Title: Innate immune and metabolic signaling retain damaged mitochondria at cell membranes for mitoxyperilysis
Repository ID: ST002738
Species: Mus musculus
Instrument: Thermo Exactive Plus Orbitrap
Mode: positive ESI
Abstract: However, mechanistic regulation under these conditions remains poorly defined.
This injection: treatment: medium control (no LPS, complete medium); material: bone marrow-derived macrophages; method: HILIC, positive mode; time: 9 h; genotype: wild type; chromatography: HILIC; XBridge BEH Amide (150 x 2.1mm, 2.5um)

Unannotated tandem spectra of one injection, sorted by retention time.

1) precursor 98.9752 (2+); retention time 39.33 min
[116.9859:42.4],
[98.9753:54.4],
[71.0492:6.0],
[56.9651:100.0]

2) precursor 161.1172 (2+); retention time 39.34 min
[170.8041:3.1],
[147.2975:3.0],
[146.0726:4.0],
[144.1022:2.7],
[143.0856:3.1],
[137.0295:25.8],
[133.1010:20.6],
[133.0648:50.3],
[129.0240:2.7],
[128.8371:2.9],
[125.3557:2.6],
[119.9712:3.4],
[119.0855:20.7],
[119.0190:100.0],
[117.0701:4.9],
[112.9985:2.6],
[105.0698:24.6],
[102.4145:2.4],
[101.0084:11.5],
[93.9890:2.3],
[93.0698:4.2],
[92.1173:2.8],
[91.0542:5.1],
[90.3657:2.6],
[87.0440:79.0],
[78.3667:2.5],
[73.8394:2.2],
[72.0808:3.0],
[71.7693:2.2],
[70.9705:2.1],
[70.7734:2.3],
[57.0701:12.0],
[55.0545:3.9],
[52.9767:2.1]

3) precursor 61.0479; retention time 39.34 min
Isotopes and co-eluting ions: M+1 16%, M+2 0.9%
[61.0479:100.0],
[61.0416:17.4]

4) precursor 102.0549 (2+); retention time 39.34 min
[102.0550:21.2],
[84.0807:2.8],
[84.0444:26.0],
[74.0600:4.2],
[60.0810:14.0],
[60.0446:15.3],
[58.0735:12.4],
[58.0654:3.0],
[57.0702:8.7],
[56.0498:100.0]

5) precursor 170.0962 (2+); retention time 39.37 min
[170.0964:100.0],
[111.0917:16.1],
[93.0573:7.7],
[92.0494:8.5],
[70.0651:2.2],
[68.0495:1.2],
[59.0606:0.5]

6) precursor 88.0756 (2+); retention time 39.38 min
[88.0757:100.0],
[72.9981:3.3],
[71.0491:1.1],
[70.0652:26.6],
[60.0446:3.5],
[56.0497:1.3]

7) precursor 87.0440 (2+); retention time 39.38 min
[87.0441:100.0],
[70.0652:89.5],
[69.0335:6.9],
[59.0606:5.8],
[59.0494:19.7]

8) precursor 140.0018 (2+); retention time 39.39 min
[153.0071:5.1],
[134.9965:38.9],
[116.9859:77.0],
[98.9753:100.0],
[56.9651:13.2]

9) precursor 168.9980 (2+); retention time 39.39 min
[187.0088:1.9],
[174.9725:14.8],
[168.9983:100.0],
[158.9775:4.8],
[156.9620:0.7],
[151.1117:2.0],
[151.0755:0.9],
[141.0910:0.7],
[140.9670:0.5],
[127.0752:1.5],
[123.1169:3.6],
[123.0804:8.0],
[122.9562:0.5],
[111.0804:0.7],
[111.0439:2.1],
[109.1013:3.6],
[109.0648:13.9],
[105.0698:0.8],
[99.0803:0.6],
[95.0854:3.3],
[95.0491:0.8],
[93.0697:0.5],
[85.0647:0.6],
[85.0283:2.1],
[83.0854:0.8],
[83.0490:0.5],
[81.0699:10.0],
[79.0542:0.7],
[71.0491:0.8],
[69.0698:1.5],
[67.0543:1.9],
[57.0701:1.5],
[55.0546:0.7]

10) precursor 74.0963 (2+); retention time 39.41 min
[74.0964:100.0],
[59.0368:1.3],
[57.0338:22.5],
[56.0498:9.5]

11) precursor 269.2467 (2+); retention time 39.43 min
[251.1790:4.5],
[237.2209:5.9],
[219.2104:8.9],
[199.1481:2.9],
[177.1636:4.0],
[173.1325:2.9],
[173.0958:2.8],
[163.1482:6.6],
[157.0131:37.9],
[149.1325:13.5],
[139.0026:100.0],
[137.1324:2.9],
[135.1167:20.1],
[125.0960:4.2],
[123.1169:7.0],
[121.1012:17.6],
[111.1168:7.7],
[111.0804:6.6],
[111.0076:20.4],
[109.1012:10.4],
[107.0855:12.5],
[97.1012:25.7],
[97.0648:10.9],
[95.0854:17.4],
[93.0698:9.3],
[85.1012:4.6],
[83.0855:31.3],
[83.0490:2.9],
[81.0698:17.6],
[79.0541:4.4],
[71.0856:10.9],
[69.0699:31.7],
[68.9971:3.6],
[67.0543:8.0],
[57.0701:34.2],
[55.0545:12.1]

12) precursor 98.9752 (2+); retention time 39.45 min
[116.9859:41.0],
[98.9753:51.0],
[81.0699:2.3],
[71.0492:6.0],
[56.9651:100.0]
